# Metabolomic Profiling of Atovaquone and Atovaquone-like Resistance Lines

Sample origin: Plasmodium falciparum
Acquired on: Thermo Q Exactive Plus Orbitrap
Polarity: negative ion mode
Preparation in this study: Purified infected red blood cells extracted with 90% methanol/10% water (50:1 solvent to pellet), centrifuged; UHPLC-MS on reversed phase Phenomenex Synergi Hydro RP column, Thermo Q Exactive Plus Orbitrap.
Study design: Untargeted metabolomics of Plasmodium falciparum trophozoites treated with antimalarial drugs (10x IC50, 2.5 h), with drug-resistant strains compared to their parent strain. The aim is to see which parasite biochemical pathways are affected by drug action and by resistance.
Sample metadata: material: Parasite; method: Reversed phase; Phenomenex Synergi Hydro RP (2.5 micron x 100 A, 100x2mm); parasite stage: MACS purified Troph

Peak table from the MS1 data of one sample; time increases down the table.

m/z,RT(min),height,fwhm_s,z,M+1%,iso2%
216.854,4.72,1.4e5,155,-,-,-
366.215,4.72,1.2e5,10,1,21,-
231.098,4.75,1.6e5,11,1,10,-
223.020,4.83,6.6e5,82,1,6,-
211.010,4.83,5.8e5,211,-,-,-
169.048,4.83,2.6e5,83,-,-,-
118.927,4.83,2.1e5,109,-,-,-
198.932,4.83,2.1e5,81,-,-,-
203.973,4.83,1.9e5,131,-,-,-
181.010,4.83,1.9e5,89,-,-,-
181.072,4.83,1.8e5,139,-,-,-
140.012,4.83,1.3e5,105,-,-,-
156.945,4.83,9.2e4,147,-,-,-
384.098,5.02,1.9e5,9,1,12,-
185.057,5.04,3.3e5,14,1,8,-
360.116,5.04,2.2e5,16,-,-,-
225.049,5.04,1.9e5,14,1,8,-
308.099,5.16,9.5e4,21,1,13,-
255.060,5.27,3.2e5,12,1,8,-
128.035,5.27,1.5e5,27,-,-,-
198.041,5.28,9.3e4,10,-,-,-
260.089,5.32,3.8e5,16,1,11,-
202.987,5.50,1.8e5,79,-,-,-
305.023,5.50,1.6e5,74,-,-,-
274.918,5.50,1.3e5,79,-,-,-
127.001,5.51,2.9e5,79,1,4,-
250.981,5.51,9.5e4,141,-,-,-
345.997,5.52,9.4e4,80,1,12,-
299.006,5.53,5.9e5,79,-,-,-
288.182,5.53,1.5e5,151,-,-,-
381.009,5.53,1.2e5,73,-,-,-
245.034,5.53,9.5e4,82,-,-,-
207.968,5.54,5.3e5,141,1,5,-
178.973,5.54,2.3e5,82,-,-,-
247.983,5.54,1.0e5,136,-,-,-
171.139,5.55,1.9e5,335,-,-,-
312.081,5.56,1.4e5,13,1,13,-
251.071,5.57,1.5e5,13,1,11,-
569.103,5.63,3.2e5,15,1,16,4
162.077,5.64,3.6e5,147,-,-,-
487.100,5.64,2.3e5,13,1,14,-
183.005,5.64,1.1e5,134,-,-,-
505.161,5.68,3.2e5,16,1,17,-
294.071,5.72,1.2e5,13,1,10,-
323.015,5.83,2.6e5,8,1,10,-
280.020,5.83,1.5e5,8,-,-,-
218.140,5.84,6.3e5,335,-,-,-
129.092,5.84,1.4e5,216,-,-,-
157.123,5.86,3.7e5,354,-,-,-
328.078,5.89,2.8e5,12,1,16,-
201.957,5.89,2.6e5,193,-,-,-
232.059,5.89,1.6e5,12,-,-,-
295.141,5.89,1.4e5,9,1,13,-
404.064,5.89,1.4e5,12,1,14,-
164.049,5.89,9.4e4,2,-,-,-
438.236,5.90,1.5e5,32,1,27,-
433.136,5.93,1.2e5,8,1,21,-
147.045,5.94,7.3e5,9,1,10,-
329.151,5.94,7.1e5,7,1,17,-
322.061,5.94,7.0e5,10,1,13,-
303.989,5.94,3.1e5,10,1,9,-
222.030,5.94,2.8e5,9,-,-,-
148.061,5.94,2.8e5,215,1,8,7
262.048,5.94,2.1e5,10,1,11,-
191.073,5.94,2.0e5,12,-,-,-
143.108,5.94,2.0e5,219,1,12,-
284.030,5.94,1.8e5,10,1,8,-
427.119,5.94,1.8e5,7,1,24,-
337.026,5.94,1.7e5,10,1,12,-
256.119,5.94,1.6e5,10,-,-,-
165.069,5.94,1.5e5,10,1,13,-
397.047,5.94,1.3e5,9,1,18,-
338.033,5.96,9.3e4,11,-,-,-
164.050,5.97,9.9e4,6,-,-,-
272.054,5.98,4.7e5,9,1,9,-
382.112,5.98,2.2e5,7,1,16,-
274.104,5.99,4.2e5,12,1,12,-
447.063,5.99,2.3e5,9,1,14,10
294.976,6.02,1.8e5,11,1,10,-
165.040,6.03,1.6e5,14,-,-,-
277.054,6.06,4.1e5,11,1,9,-
307.984,6.06,1.6e5,12,-,-,-
353.040,6.06,1.0e5,11,1,13,-
157.012,6.07,1.3e5,11,-,-,-
167.997,6.10,1.3e5,16,-,-,-
105.019,6.12,4.4e5,9,1,3,-
487.252,6.14,1.3e5,8,1,20,-
176.056,6.16,1.0e5,9,-,-,-
336.087,6.17,1.1e5,8,1,13,-
119.035,6.18,1.5e5,12,-,-,-
269.075,6.19,1.4e5,7,1,9,-
349.077,6.24,3.1e5,7,1,12,6
152.064,6.24,1.2e5,51,-,-,-
543.021,6.25,1.4e5,16,-,-,-
713.134,6.25,1.2e5,7,1,26,-
119.035,6.28,1.6e5,7,-,-,-
544.978,6.29,1.5e5,16,-,-,-
549.038,6.31,1.2e5,18,-,-,-
119.035,6.38,1.7e5,4,-,-,-
101.061,6.38,1.0e5,319,-,-,-
119.035,6.41,1.5e5,3,-,-,-
209.963,6.45,1.2e5,29,-,-,-
233.964,6.50,9.6e4,39,-,-,-
241.012,6.51,1.6e5,8,1,6,-
282.084,6.57,4.3e5,5,1,10,-
313.102,6.58,1.1e5,10,1,13,-
305.023,6.58,1.1e5,26,-,-,-
202.987,6.61,1.8e5,35,-,-,-
236.971,6.63,2.2e5,136,-,-,-
291.989,6.64,6.1e5,138,1,5,13
234.976,6.64,5.7e5,136,-,-,-
269.075,6.64,5.5e5,11,1,10,-
263.994,6.64,5.2e5,138,1,4,7
251.974,6.64,1.5e5,29,-,-,-
201.025,6.64,1.3e5,48,1,15,13
149.061,6.64,1.2e5,203,-,-,-
174.113,6.64,1.2e5,35,-,-,-
345.062,6.64,1.0e5,11,-,-,-
176.093,6.64,9.2e4,53,-,-,-
347.019,6.65,9.6e4,12,-,-,-
158.119,6.70,4.4e5,29,-,-,-
221.983,6.70,1.2e5,44,-,-,-
101.024,6.70,1.2e5,38,-,-,-
367.052,6.71,1.5e5,6,-,-,-
157.087,6.71,1.3e5,154,-,-,-
260.976,6.73,1.9e5,7,-,-,-
211.001,6.75,5.2e5,13,-,-,-
336.887,6.75,1.7e5,5,-,-,-
212.910,6.75,1.2e5,9,-,-,-
298.931,6.75,1.2e5,6,-,-,-
164.957,6.75,1.2e5,7,-,-,-
210.910,6.75,1.2e5,11,-,-,-
292.915,6.76,3.4e5,4,-,-,-
191.073,6.76,2.3e5,12,-,-,-
434.864,6.76,1.4e5,5,-,-,-
241.928,6.76,1.2e5,11,-,-,-
194.901,6.77,1.6e5,3,1,15,-
96.959,6.77,1.2e5,4,-,-,-
159.939,6.78,5.0e5,24,-,-,-
269.923,6.78,4.8e5,11,-,-,-
96.960,6.78,2.2e5,4,-,-,-
532.841,6.78,1.5e5,6,-,-,-
190.965,6.79,3.3e5,5,-,-,-
162.931,6.79,2.9e5,10,-,-,-
198.918,6.79,2.6e5,11,-,-,-
161.936,6.79,1.9e5,21,-,-,-
428.847,6.79,1.5e5,14,-,-,-
194.918,6.79,1.2e5,4,-,-,-
116.921,6.79,1.2e5,26,-,-,-
117.036,6.79,1.1e5,9,-,-,-
119.032,6.79,9.3e4,10,-,-,-
330.870,6.80,2.1e5,12,-,-,-
526.824,6.80,1.7e5,17,-,-,-
230.869,6.81,1.1e5,9,-,-,-
216.854,6.82,3.8e5,13,-,-,-
216.961,6.82,3.7e5,15,-,-,-
162.077,6.82,2.4e5,3,-,-,-
194.901,6.82,2.3e5,4,-,-,-
96.980,6.82,2.2e5,3,-,-,-
178.940,6.82,1.9e5,4,-,-,-
149.045,6.82,1.4e5,55,-,-,-
307.879,6.82,1.4e5,12,-,-,-
247.858,6.82,1.3e5,14,-,-,-
96.952,6.82,1.2e5,3,-,-,-
194.906,6.82,1.1e5,9,-,-,-
215.965,6.82,9.8e4,12,-,-,-
139.980,6.83,3.0e5,9,-,-,-
96.959,6.83,2.4e5,4,-,-,-
194.897,6.83,9.7e4,9,-,-,-
190.965,6.84,2.6e5,6,-,-,-
118.927,6.84,2.1e5,46,-,-,-
775.022,6.84,1.5e5,5,1,20,-
135.030,6.84,1.3e5,9,-,-,-
96.834,6.84,1.2e5,7,-,-,-
510.859,6.85,6.7e5,39,-,-,-
579.068,6.85,3.8e5,5,1,13,-
96.987,6.85,1.5e5,3,-,-,-
443.812,6.85,1.1e5,14,-,-,-
197.895,6.86,5.5e5,37,1,13,-
96.959,6.86,3.5e5,2,-,-,-
178.940,6.86,3.1e5,2,-,-,-
677.045,6.86,2.2e5,5,-,-,-
96.952,6.87,1.9e5,3,-,-,-
96.986,6.87,1.9e5,3,-,-,-
608.836,6.88,3.9e5,33,-,-,-
294.871,6.88,2.6e5,15,-,-,-
194.901,6.88,2.5e5,3,-,-,-
706.813,6.88,2.0e5,17,-,-,-
96.960,6.89,5.4e5,4,-,-,-
158.925,6.89,4.3e5,5,-,-,-
96.956,6.89,1.7e5,5,-,-,-
194.918,6.90,3.1e5,5,-,-,-
541.788,6.90,1.3e5,18,-,-,-
195.051,6.91,6.5e5,35,-,-,-
194.974,6.91,4.4e5,2,-,-,-
96.988,6.91,2.2e5,3,-,-,-
292.974,6.91,1.6e5,2,-,-,-
198.893,6.91,1.4e5,19,-,-,-
96.950,6.91,1.4e5,2,-,-,-
292.871,6.91,1.2e5,5,-,-,-
135.030,6.91,1.1e5,5,-,-,-
176.959,6.91,9.9e4,3,-,-,-
96.960,6.93,7.2e5,3,-,-,-
96.952,6.94,3.2e5,5,-,-,-
96.957,6.94,2.1e5,3,-,-,-
96.950,6.94,1.4e5,3,-,-,-
194.979,6.94,1.2e5,5,-,-,-
639.766,6.95,1.8e5,28,-,-,-
96.981,6.96,3.7e5,2,-,-,-
96.986,6.96,3.2e5,3,-,-,-
624.801,6.96,2.4e5,36,-,-,-
639.001,6.96,1.7e5,19,-,-,-
101.934,6.96,1.1e5,29,-,-,-
96.980,6.97,7.3e5,5,-,-,-
194.918,6.97,6.0e5,7,-,-,-
96.953,6.97,4.1e5,2,-,-,-
96.951,6.97,2.3e5,8,-,-,-
292.872,6.97,2.3e5,6,-,-,-
194.911,6.97,1.9e5,5,-,-,-
132.923,6.97,1.9e5,29,-,-,-
194.901,6.97,1.7e5,2,-,-,-
176.912,6.97,1.4e5,8,-,-,-
96.996,6.97,1.3e5,2,-,-,-
716.006,6.98,2.0e5,15,-,-,-
96.942,6.98,1.4e5,5,-,-,-
119.035,6.99,3.0e5,41,-,-,-
96.987,7.00,4.7e5,2,-,-,-
292.972,7.00,1.4e5,5,-,-,-
194.976,7.00,1.3e5,5,-,-,-
281.124,7.00,9.6e4,10,-,-,-
96.976,7.01,4.9e5,11,-,-,-
96.952,7.01,2.6e5,6,-,-,-
96.952,7.02,3.9e5,5,-,-,-
194.897,7.02,2.0e5,10,-,-,-
443.047,7.02,4.6e5,22,-,-,-
96.986,7.03,4.6e5,3,-,-,-
159.103,7.04,3.8e5,217,-,-,-
132.946,7.04,3.6e5,13,-,-,-
96.942,7.04,1.7e5,9,-,-,-
154.975,7.04,1.5e5,27,-,-,-
736.978,7.04,1.5e5,14,-,-,-
96.997,7.04,1.5e5,5,-,-,-
97.059,7.04,1.5e5,7,-,-,-
198.899,7.04,9.3e4,9,-,-,-
346.074,7.05,2.4e5,13,-,-,-
194.559,7.05,1.7e5,10,-,-,-
495.867,7.05,1.1e5,24,-,-,-
737.742,7.05,1.1e5,18,-,-,-
541.024,7.06,2.3e5,16,-,-,-
139.980,7.07,5.3e5,14,-,-,-
88.048,7.07,4.1e5,91,-,-,-
496.863,7.07,3.7e5,28,-,-,-
133.014,7.07,3.7e5,25,-,-,-
765.036,7.07,2.8e5,5,1,19,-
194.897,7.07,2.3e5,9,-,-,-
402.092,7.07,1.1e5,12,-,-,-
300.909,7.07,1.1e5,14,-,-,-
195.002,7.07,1.1e5,11,-,-,-
397.890,7.07,1.1e5,26,-,-,-
531.126,7.08,4.6e5,6,1,23,-
569.082,7.08,4.2e5,6,1,17,-
667.059,7.08,3.9e5,6,-,-,-
304.115,7.08,2.3e5,10,-,-,-
195.952,7.08,1.8e5,11,-,-,-
194.985,7.08,1.1e5,13,-,-,-
195.333,7.09,9.4e4,16,-,-,-
96.981,7.10,5.4e5,6,-,-,-
194.981,7.10,2.5e5,2,-,-,-
194.910,7.10,1.8e5,9,-,-,-
176.961,7.10,1.1e5,3,-,-,-
292.986,7.10,9.6e4,7,-,-,-
96.983,7.11,2.4e5,10,-,-,-
292.873,7.11,1.9e5,11,-,-,-
96.990,7.11,1.7e5,3,-,-,-
184.985,7.11,1.5e5,24,-,-,-
194.986,7.11,1.2e5,7,-,-,-
96.953,7.12,5.3e5,3,-,-,-
96.987,7.12,4.5e5,2,-,-,-
398.886,7.12,4.5e5,26,-,-,-
782.808,7.12,2.3e5,21,-,-,-
96.942,7.12,2.0e5,5,-,-,-
194.970,7.12,1.8e5,20,-,-,-
96.989,7.13,2.3e5,4,-,-,-
194.919,7.14,5.7e5,11,-,-,-
176.912,7.14,1.4e5,11,-,-,-
194.978,7.14,1.3e5,3,-,-,-
96.982,7.15,5.9e5,6,-,-,-
96.986,7.15,5.2e5,3,-,-,-
194.982,7.15,2.4e5,6,-,-,-
194.995,7.15,2.3e5,17,-,-,-
97.106,7.15,2.1e5,11,-,-,-
194.912,7.15,2.0e5,9,-,-,-
96.880,7.15,1.3e5,9,-,-,-
251.071,7.16,4.4e5,6,-,-,-
96.834,7.16,3.8e5,9,-,-,-
757.920,7.16,3.0e5,28,-,-,-
588.858,7.17,1.9e5,25,-,-,-
349.047,7.17,1.4e5,6,-,-,-
254.913,7.17,9.3e4,32,-,-,-
96.977,7.18,5.7e5,5,-,-,-
139.980,7.18,5.3e5,10,-,-,-
96.952,7.18,4.4e5,5,-,-,-
96.987,7.18,4.0e5,6,-,-,-
96.983,7.18,3.4e5,4,-,-,-
176.056,7.18,3.3e5,14,-,-,-
537.738,7.18,1.8e5,23,-,-,-
195.002,7.18,1.1e5,9,-,-,-
194.974,7.19,6.5e5,6,-,-,-
490.881,7.19,3.0e5,25,-,-,-
292.974,7.19,2.4e5,6,-,-,-
177.940,7.19,1.8e5,10,-,-,-
176.960,7.19,1.6e5,7,-,-,-
134.047,7.19,1.4e5,28,-,-,-
194.890,7.19,1.0e5,21,-,-,-
96.986,7.20,4.1e5,5,-,-,-
246.046,7.20,1.9e5,13,-,-,-
194.906,7.20,1.0e5,7,3,54,-
96.955,7.21,2.5e5,10,-,-,-
96.834,7.22,3.5e5,5,-,-,-
118.927,7.22,2.6e5,31,-,-,-
96.943,7.22,1.8e5,5,-,-,-
194.901,7.22,1.7e5,2,-,-,-
96.952,7.23,4.3e5,2,-,-,-
220.943,7.23,2.7e5,30,-,-,-
162.077,7.23,2.6e5,42,-,-,-
194.922,7.23,2.0e5,5,-,-,-
722.989,7.23,2.0e5,7,-,-,-
391.905,7.23,1.6e5,23,-,-,-
201.017,7.23,1.3e5,15,-,-,-
115.076,7.23,1.3e5,366,-,-,-
96.997,7.23,1.2e5,6,-,-,-
527.035,7.23,1.1e5,6,-,-,-
292.879,7.23,9.6e4,2,-,-,-
343.020,7.23,3.2e5,15,-,-,-
96.989,7.23,2.0e5,4,-,-,-
96.950,7.23,2.0e5,7,-,-,-
625.012,7.23,1.1e5,7,-,-,-
96.944,7.23,9.9e4,14,-,-,-
194.560,7.24,1.6e5,7,3,61,-
97.060,7.24,9.5e4,3,-,-,-
194.919,7.25,4.6e5,5,-,-,-
96.953,7.25,2.6e5,4,-,-,-
292.873,7.25,1.9e5,6,-,-,-
194.970,7.25,1.2e5,5,-,-,-
172.098,7.26,2.0e5,17,-,-,-
176.912,7.26,1.2e5,7,-,-,-
171.103,7.26,9.6e4,23,-,-,-
96.979,7.27,5.3e5,3,-,-,-
96.987,7.27,2.4e5,5,-,-,-
96.834,7.28,1.9e5,4,-,-,-
308.978,7.30,4.1e5,12,-,-,-
122.966,7.30,2.4e5,35,-,-,-
96.979,7.31,6.3e5,5,-,-,-
96.960,7.31,5.7e5,3,-,-,-
133.014,7.31,3.6e5,15,1,7,-
135.045,7.31,1.6e5,239,-,-,-
406.955,7.31,1.3e5,7,-,-,-
748.907,7.32,2.3e5,6,1,9,-
116.921,7.32,1.7e5,39,-,-,-
194.901,7.32,1.6e5,15,-,-,-
237.062,7.33,2.1e5,10,-,-,-
650.930,7.34,5.9e5,7,1,8,7
199.001,7.34,1.4e5,7,-,-,-
715.006,7.34,1.3e5,5,-,-,-
617.029,7.35,3.0e5,6,1,16,-
358.948,7.35,1.6e5,6,-,-,-
553.956,7.36,1.1e5,7,1,51,-
574.935,7.37,3.7e5,8,1,10,-
476.958,7.37,2.9e5,7,1,7,-
172.134,7.37,2.5e5,6,-,-,-
158.119,7.37,2.1e5,17,-,-,-
672.912,7.37,1.9e5,8,-,-,-
291.989,7.37,1.5e5,10,-,-,-
202.145,7.37,1.0e5,6,-,-,-
378.981,7.38,2.1e5,8,-,-,-
428.847,7.38,1.4e5,16,-,-,-
263.994,7.38,1.3e5,7,-,-,-
330.870,7.39,2.0e5,9,-,-,-
341.025,7.39,1.1e5,9,-,-,-
304.230,7.40,1.7e5,7,1,19,-
215.965,7.40,9.9e4,11,-,-,-
254.959,7.41,5.9e5,9,-,-,-
174.113,7.41,2.4e5,6,-,-,-
191.073,7.41,2.3e5,10,-,-,-
249.978,7.41,2.1e5,9,-,-,-
269.923,7.41,1.7e5,10,-,-,-
234.135,7.41,1.5e5,9,-,-,-
121.031,7.41,1.2e5,20,-,-,-
204.124,7.42,2.1e5,17,-,-,-
198.918,7.42,1.9e5,9,-,-,-
214.181,7.42,1.6e5,23,-,-,-
232.119,7.42,1.4e5,16,-,-,-
716.961,7.42,1.3e5,4,-,-,-
232.975,7.42,9.8e4,8,-,-,-
521.006,7.43,2.6e5,5,1,13,-
190.965,7.43,2.2e5,12,-,-,-
618.984,7.43,2.0e5,5,1,18,-
162.931,7.45,4.6e5,4,-,-,-
158.939,7.45,3.0e5,8,-,-,-
131.944,7.45,1.9e5,46,-,-,-
